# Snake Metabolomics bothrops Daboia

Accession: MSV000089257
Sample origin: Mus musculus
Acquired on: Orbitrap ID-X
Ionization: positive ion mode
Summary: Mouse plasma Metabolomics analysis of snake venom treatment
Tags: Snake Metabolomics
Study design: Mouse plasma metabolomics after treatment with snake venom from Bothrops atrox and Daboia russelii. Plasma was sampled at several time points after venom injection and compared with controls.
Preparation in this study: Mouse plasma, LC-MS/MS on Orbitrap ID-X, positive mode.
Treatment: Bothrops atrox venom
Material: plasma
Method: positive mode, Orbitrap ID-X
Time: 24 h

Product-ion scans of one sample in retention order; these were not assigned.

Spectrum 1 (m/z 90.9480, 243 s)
	72.9373 100
	90.9480 62
	55.9346 12
	58.9430 7
	57.9351 6
	60.0112 6
	59.9561 5

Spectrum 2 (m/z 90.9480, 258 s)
	72.9373 100
	90.9479 68
	55.9347 12
	52.9756 6
	58.9592 5

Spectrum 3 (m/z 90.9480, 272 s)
	72.9373 100
	90.9479 68
	55.9346 12
	67.9692 7
	85.0258 6

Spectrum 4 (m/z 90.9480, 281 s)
	72.9373 100
	90.9479 74
	55.9346 14
	57.9351 5
	58.9428 5

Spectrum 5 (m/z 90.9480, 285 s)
	72.9373 100
	90.9479 80
	55.9345 17
	73.9661 6

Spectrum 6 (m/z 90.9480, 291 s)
	72.9373 100
	90.9479 70
	55.9345 15
	70.9835 5

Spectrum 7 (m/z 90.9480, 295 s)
	72.9373 100
	90.9479 90
	55.9345 17
	57.9350 8
	68.9104 5

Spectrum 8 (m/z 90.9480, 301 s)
	72.9373 100
	90.9479 90
	55.9345 18
	57.9350 8
	63.0427 7

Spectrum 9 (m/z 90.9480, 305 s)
	72.9373 100
	90.9479 80
	55.9346 15
	65.9629 6
	73.0743 6
	71.1050 5

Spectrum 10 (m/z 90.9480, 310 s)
	72.9374 100
	90.9480 70
	55.9346 13
	83.8819 6
	57.9350 6
	76.9435 5
	62.0513 5
	78.8777 5

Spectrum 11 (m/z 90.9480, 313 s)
	72.9373 100
	90.9479 90
	55.9346 15
	88.0492 5

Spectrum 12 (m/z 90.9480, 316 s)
	72.9373 100
	90.9479 78
	55.9346 12
	86.1117 5

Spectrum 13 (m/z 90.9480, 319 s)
	72.9373 100
	90.9479 87
	55.9347 13
	72.9970 5

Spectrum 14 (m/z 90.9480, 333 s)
	72.9373 100
	90.9479 82
	55.9345 17
	57.9349 5
	58.9428 5
	84.9166 5
	65.9282 5

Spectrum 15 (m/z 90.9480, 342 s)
	72.9374 100
	90.9479 82
	55.9345 18

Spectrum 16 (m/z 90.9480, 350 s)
	72.9373 100
	90.9479 82
	55.9346 14
	60.0023 6
	66.9106 5
	80.9072 5

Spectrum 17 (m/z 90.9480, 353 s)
	72.9374 100
	90.9479 67
	55.9346 12
	57.9350 8

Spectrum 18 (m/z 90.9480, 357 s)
	72.9374 100
	90.9479 87
	55.9346 18
	58.9429 7
	57.9350 6
	65.0572 5

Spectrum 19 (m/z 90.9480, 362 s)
	72.9374 100
	90.9479 92
	55.9346 19
	57.9350 12
	77.1106 7

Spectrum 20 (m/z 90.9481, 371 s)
	72.9374 100
	90.9479 65
	55.9347 12
	52.0802 5

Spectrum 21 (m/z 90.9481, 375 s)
	72.9374 100
	90.9479 73
	55.9346 15

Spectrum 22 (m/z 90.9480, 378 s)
	72.9374 100
	90.9479 91
	55.9346 14
	58.9429 8
	80.9399 7

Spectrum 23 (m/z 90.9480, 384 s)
	72.9374 100
	90.9479 85
	55.9347 12

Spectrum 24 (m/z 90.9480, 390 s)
	72.9374 100
	90.9480 86
	55.9346 18
	59.9305 8
	57.9350 7

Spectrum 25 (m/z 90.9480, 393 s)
	72.9373 100
	90.9479 85
	55.9346 13
	57.9350 6
	62.0246 5

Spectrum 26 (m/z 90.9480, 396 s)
	72.9374 100
	90.9479 91
	55.9346 17
	57.9351 8

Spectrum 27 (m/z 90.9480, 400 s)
	72.9374 100
	90.9479 79
	55.9346 20
	60.9122 5

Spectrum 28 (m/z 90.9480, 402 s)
	72.9374 100
	90.9480 71
	55.9346 16
	51.9923 6
	58.9429 6
	73.0221 5

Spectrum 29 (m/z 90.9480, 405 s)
	72.9374 100
	90.9479 89
	55.9347 13
	57.9351 11
	59.9305 7
	59.9544 5
	64.0828 5

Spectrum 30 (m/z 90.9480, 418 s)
	72.9374 100
	90.9479 84
	55.9346 17
	59.9305 7
	50.9451 6
	72.9930 6
	66.0924 5
